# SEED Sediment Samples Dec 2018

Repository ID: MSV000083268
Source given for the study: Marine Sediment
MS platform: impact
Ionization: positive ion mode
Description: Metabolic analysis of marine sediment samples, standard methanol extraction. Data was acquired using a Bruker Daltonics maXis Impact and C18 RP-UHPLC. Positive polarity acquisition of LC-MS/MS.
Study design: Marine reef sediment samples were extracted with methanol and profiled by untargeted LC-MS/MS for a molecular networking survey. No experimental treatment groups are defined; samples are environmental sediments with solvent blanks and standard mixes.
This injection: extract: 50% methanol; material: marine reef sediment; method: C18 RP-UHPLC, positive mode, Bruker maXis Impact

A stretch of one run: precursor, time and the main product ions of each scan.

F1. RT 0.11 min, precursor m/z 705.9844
mass	I(rel)
602.023	157
644.009	1000
645.023	121
685.999	47
705.981	205

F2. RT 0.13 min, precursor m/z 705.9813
mass	I(rel)
582.021	64
602.031	155
622.030	55
644.008	1000
645.012	218
685.986	64
705.981	296

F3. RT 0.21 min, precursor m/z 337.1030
mass	I(rel)
108.964	114
126.971	74
138.972	178
154.967	191
162.991	90
172.978	130
182.962	750
183.964	260
184.961	299
190.989	305
192.987	120
200.973	833
201.974	228
202.971	170
210.968	73
218.983	1000
219.984	352
220.982	267

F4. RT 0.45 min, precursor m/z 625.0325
mass	I(rel)
289.943	11
331.953	13
351.960	11
393.971	30
413.978	17
415.972	17
455.987	26
475.995	28
477.989	46
540.006	108
541.010	17
558.018	39
622.029	1000
623.031	172

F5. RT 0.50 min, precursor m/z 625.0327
mass	I(rel)
331.956	15
351.961	11
393.972	31
413.977	19
415.972	17
455.988	24
475.994	32
477.988	47
540.007	125
541.009	18
558.017	42
622.029	1000
623.032	170

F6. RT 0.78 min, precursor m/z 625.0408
mass	I(rel)
331.954	15
393.971	23
413.977	15
415.973	12
455.988	23
475.995	22
477.991	43
540.006	116
541.007	15
558.017	34
622.029	1000
623.032	182

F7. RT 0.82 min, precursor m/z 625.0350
mass	I(rel)
331.953	14
393.970	26
413.976	16
415.972	19
455.988	21
475.994	23
477.990	44
540.006	117
541.007	15
558.018	35
622.029	1000
623.032	173

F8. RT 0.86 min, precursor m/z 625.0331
mass	I(rel)
331.954	13
393.971	26
413.976	16
415.974	16
455.986	21
475.995	24
477.989	43
540.006	116
541.008	18
558.015	39
622.028	1000
623.031	180

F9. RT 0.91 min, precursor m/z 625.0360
mass	I(rel)
331.954	11
393.971	25
413.977	15
415.973	14
455.989	21
475.993	25
477.989	43
540.007	114
541.007	14
558.016	35
622.029	1000
623.032	188

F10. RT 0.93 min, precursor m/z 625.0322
mass	I(rel)
331.955	12
351.962	10
393.972	23
413.977	17
415.974	16
455.988	23
475.993	22
477.990	43
540.006	116
541.009	17
558.017	36
622.029	1000
623.032	182

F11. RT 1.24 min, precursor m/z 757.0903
mass	I(rel)
136.073	123
140.067	28
644.010	1000
645.014	144
646.019	27

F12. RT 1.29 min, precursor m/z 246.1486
mass	I(rel)
96.080	70
114.092	61
133.064	114
136.073	1000
137.076	26
142.070	243
151.075	572
152.038	180
153.044	18
154.083	26
160.080	301
162.077	16
170.049	250
171.051	29
188.060	179
199.112	29
206.069	27

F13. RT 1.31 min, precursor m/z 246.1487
mass	I(rel)
84.959	31
96.081	47
114.091	34
133.064	72
136.073	1000
137.076	28
139.056	13
142.070	177
151.075	562
152.038	143
154.080	17
160.081	291
170.048	209
171.050	15
188.058	158
189.061	13
199.111	25
206.070	72

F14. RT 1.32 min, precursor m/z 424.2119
mass	I(rel)
84.959	38
152.039	22
170.049	44
188.059	58
198.043	836
199.047	67
200.045	22
216.054	1000
217.058	84
218.058	23
234.063	315
235.069	28
265.120	57
283.133	69
301.143	55
311.128	332
312.130	48
329.137	136

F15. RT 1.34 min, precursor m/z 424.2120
mass	I(rel)
84.960	45
152.039	24
170.049	59
188.059	64
198.043	854
199.047	89
206.069	30
216.054	1000
217.058	99
234.064	354
235.069	34
265.123	61
283.134	62
284.137	15
301.146	61
311.127	312
312.132	58
329.140	99

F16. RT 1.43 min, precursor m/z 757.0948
mass	I(rel)
136.074	148
622.031	52
644.010	1000
645.013	108

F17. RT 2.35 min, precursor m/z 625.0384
mass	I(rel)
331.953	12
351.960	10
393.972	27
413.977	16
415.973	16
455.988	21
475.993	23
477.989	44
540.006	116
541.008	13
558.018	39
622.029	1000
623.032	177

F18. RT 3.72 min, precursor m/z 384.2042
mass	I(rel)
89.061	97
384.204	1000

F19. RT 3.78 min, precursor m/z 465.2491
mass	I(rel)
89.062	45
167.063	54
233.064	62
263.085	43
393.206	61
437.239	62
462.244	159
462.750	120
463.320	169
465.250	1000

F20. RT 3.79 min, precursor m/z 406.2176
mass	I(rel)
133.084	91
218.097	54
403.211	87
403.709	75
406.214	1000

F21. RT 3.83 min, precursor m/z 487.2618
mass	I(rel)
176.889	35
305.160	45
405.215	53
437.239	47
484.249	94
484.757	109
487.262	1000

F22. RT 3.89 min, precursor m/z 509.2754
mass	I(rel)
89.060	56
506.260	67
506.774	48
507.266	51
509.275	1000

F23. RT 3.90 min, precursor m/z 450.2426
mass	I(rel)
89.059	53
447.239	98
450.244	1000

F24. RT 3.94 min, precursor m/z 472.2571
mass	I(rel)
89.060	48
144.078	45
166.091	40
469.250	93
472.256	1000

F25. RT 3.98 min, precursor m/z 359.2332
mass	I(rel)
166.158	45
228.137	89
229.149	48
237.144	154
246.148	72
278.192	38
290.195	59
299.186	52
314.707	38
323.217	77
332.220	179
341.221	311
341.727	94
342.227	63
350.227	703
350.732	215
351.233	87
359.233	1000

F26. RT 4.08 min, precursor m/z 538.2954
mass	I(rel)
308.967	59
538.298	1000

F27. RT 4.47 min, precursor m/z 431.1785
mass	I(rel)
124.938	155
185.115	49
186.118	6
287.063	135
288.067	14
431.178	1000

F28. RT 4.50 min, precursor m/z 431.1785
mass	I(rel)
124.937	141
182.978	6
185.114	41
287.064	107
288.063	21
429.151	7
431.178	1000

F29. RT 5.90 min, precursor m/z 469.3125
mass	I(rel)
171.062	79
173.081	16
259.115	515
260.121	75
261.125	56
365.265	32
467.295	15
469.314	1000

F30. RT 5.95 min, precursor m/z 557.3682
mass	I(rel)
140.065	34
215.089	76
259.114	59
261.126	35
347.167	163
348.174	66
555.357	93
557.366	1000

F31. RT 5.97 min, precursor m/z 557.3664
mass	I(rel)
215.087	96
259.113	132
303.139	50
305.149	32
347.176	65
409.288	37
555.351	146
557.364	1000

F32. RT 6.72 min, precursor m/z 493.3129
mass	I(rel)
381.195	53
493.316	1000

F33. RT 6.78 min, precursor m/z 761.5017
mass	I(rel)
216.922	16
226.953	17
761.502	1000

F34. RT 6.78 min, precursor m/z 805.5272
mass	I(rel)
200.952	43
226.956	49
805.531	1000

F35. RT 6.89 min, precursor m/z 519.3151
mass	I(rel)
200.952	39
227.203	70
517.373	62
519.314	1000

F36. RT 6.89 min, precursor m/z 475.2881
mass	I(rel)
133.085	20
200.954	19
216.918	19
227.200	194
472.269	16
473.346	47
475.287	1000

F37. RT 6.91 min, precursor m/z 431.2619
mass	I(rel)
90.977	111
227.199	426
228.204	90
277.095	69
309.273	59
429.325	150
431.261	1000

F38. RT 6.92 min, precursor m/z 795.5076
mass	I(rel)
795.508	1000

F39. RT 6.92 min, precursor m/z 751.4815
mass	I(rel)
751.482	1000

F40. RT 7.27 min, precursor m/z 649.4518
mass	I(rel)
158.963	41
226.953	45
649.451	1000

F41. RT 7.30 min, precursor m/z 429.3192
mass	I(rel)
90.978	14
158.964	20
226.950	7
311.295	138
312.299	19
429.319	1000

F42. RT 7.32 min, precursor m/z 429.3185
mass	I(rel)
90.976	78
128.952	56
158.961	110
311.295	548
312.299	92
429.318	1000

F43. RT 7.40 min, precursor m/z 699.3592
mass	I(rel)
128.953	48
226.949	60
699.360	1000

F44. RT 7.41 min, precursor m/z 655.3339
mass	I(rel)
128.955	28
200.953	24
655.335	1000

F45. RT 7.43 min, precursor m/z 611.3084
mass	I(rel)
200.951	83
611.308	1000

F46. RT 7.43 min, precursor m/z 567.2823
mass	I(rel)
158.963	41
226.953	40
567.280	1000

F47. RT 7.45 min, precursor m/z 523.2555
mass	I(rel)
194.932	23
523.254	1000

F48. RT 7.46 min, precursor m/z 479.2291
mass	I(rel)
90.977	35
200.950	32
216.920	59
479.229	1000

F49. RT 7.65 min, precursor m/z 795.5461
mass	I(rel)
90.977	25
795.546	1000

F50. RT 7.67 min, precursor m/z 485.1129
mass	I(rel)
220.932	28
485.112	1000

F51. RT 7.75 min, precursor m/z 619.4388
mass	I(rel)
125.992	19
289.942	23
290.927	18
291.937	19
331.953	37
333.951	16
351.959	31
393.970	85
413.978	35
415.972	37
455.989	68
457.982	20
475.995	66
477.989	123
540.006	323
541.009	26
558.019	114
619.439	1000

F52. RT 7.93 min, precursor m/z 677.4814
mass	I(rel)
158.963	58
200.953	181
216.922	40
226.954	32
336.932	25
610.319	24
677.482	1000

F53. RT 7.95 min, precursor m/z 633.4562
mass	I(rel)
158.964	85
216.919	39
226.950	102
304.262	61
307.268	61
353.271	37
633.453	1000

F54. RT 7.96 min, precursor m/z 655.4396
mass	I(rel)
128.953	31
158.967	34
190.920	32
200.952	46
655.440	1000

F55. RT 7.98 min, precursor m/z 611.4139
mass	I(rel)
128.953	26
200.951	227
216.924	49
226.948	66
611.412	1000

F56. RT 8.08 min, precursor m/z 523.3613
mass	I(rel)
200.950	45
523.359	1000

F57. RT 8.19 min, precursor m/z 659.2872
mass	I(rel)
158.962	16
200.951	17
391.167	9
659.287	1000

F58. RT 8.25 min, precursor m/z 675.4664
mass	I(rel)
200.953	262
216.925	38
226.949	36
264.925	27
336.924	36
404.914	22
675.465	1000

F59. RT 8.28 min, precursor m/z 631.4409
mass	I(rel)
90.976	80
158.966	35
226.952	92
631.441	1000

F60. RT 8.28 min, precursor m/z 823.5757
mass	I(rel)
216.920	40
226.950	25
488.864	17
823.575	1000

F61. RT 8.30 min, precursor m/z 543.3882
mass	I(rel)
90.977	7
158.961	10
200.954	44
256.266	6
311.298	7
528.479	6
541.536	6
543.387	1000

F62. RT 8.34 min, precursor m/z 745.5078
mass	I(rel)
158.962	37
200.951	155
216.923	29
226.950	40
280.896	13
404.913	22
745.506	1000

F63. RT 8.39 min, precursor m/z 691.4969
mass	I(rel)
158.965	59
200.956	24
216.920	69
226.952	157
352.896	30
691.499	1000

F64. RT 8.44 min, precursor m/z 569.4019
mass	I(rel)
90.979	29
158.965	60
160.972	29
226.953	158
569.402	1000

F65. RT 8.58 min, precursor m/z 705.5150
mass	I(rel)
90.977	54
158.964	120
200.952	52
216.920	32
226.950	286
227.956	40
242.941	41
252.874	31
362.926	51
368.883	36
430.910	30
705.512	1000

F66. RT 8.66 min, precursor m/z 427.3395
mass	I(rel)
90.977	115
158.965	60
184.888	45
226.950	30
427.340	1000

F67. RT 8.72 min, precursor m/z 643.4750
mass	I(rel)
158.963	72
200.949	79
641.433	107
643.479	1000

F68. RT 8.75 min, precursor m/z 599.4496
mass	I(rel)
158.964	75
200.952	518
216.922	46
226.951	92
311.303	43
312.330	73
596.606	82
597.603	43
599.449	1000

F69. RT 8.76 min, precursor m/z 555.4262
mass	I(rel)
90.975	50
128.953	24
158.963	90
216.923	61
226.950	109
553.246	29
555.423	1000

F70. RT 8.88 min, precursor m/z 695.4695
mass	I(rel)
158.964	54
200.952	42
216.920	88
226.950	134
439.222	22
634.149	23
664.939	39
693.462	33
695.470	1000

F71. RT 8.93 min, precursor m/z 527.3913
mass	I(rel)
184.890	65
200.951	64
252.875	53
283.261	46
524.609	47
525.289	110
527.392	1000

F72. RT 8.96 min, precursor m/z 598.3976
mass	I(rel)
64.978	56
158.962	63
190.921	66
200.952	631
226.950	74
312.326	69
596.599	116
598.400	1000

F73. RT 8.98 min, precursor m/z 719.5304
mass	I(rel)
140.067	44
158.964	47
174.951	60
184.891	40
200.951	83
226.952	48
242.941	88
252.878	26
310.833	37
310.927	76
320.866	57
321.867	27
378.824	31
378.915	39
446.813	33
446.898	40
514.795	29
719.528	1000

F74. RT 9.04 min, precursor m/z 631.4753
mass	I(rel)
90.975	15
158.963	30
226.953	111
294.861	22
631.475	1000
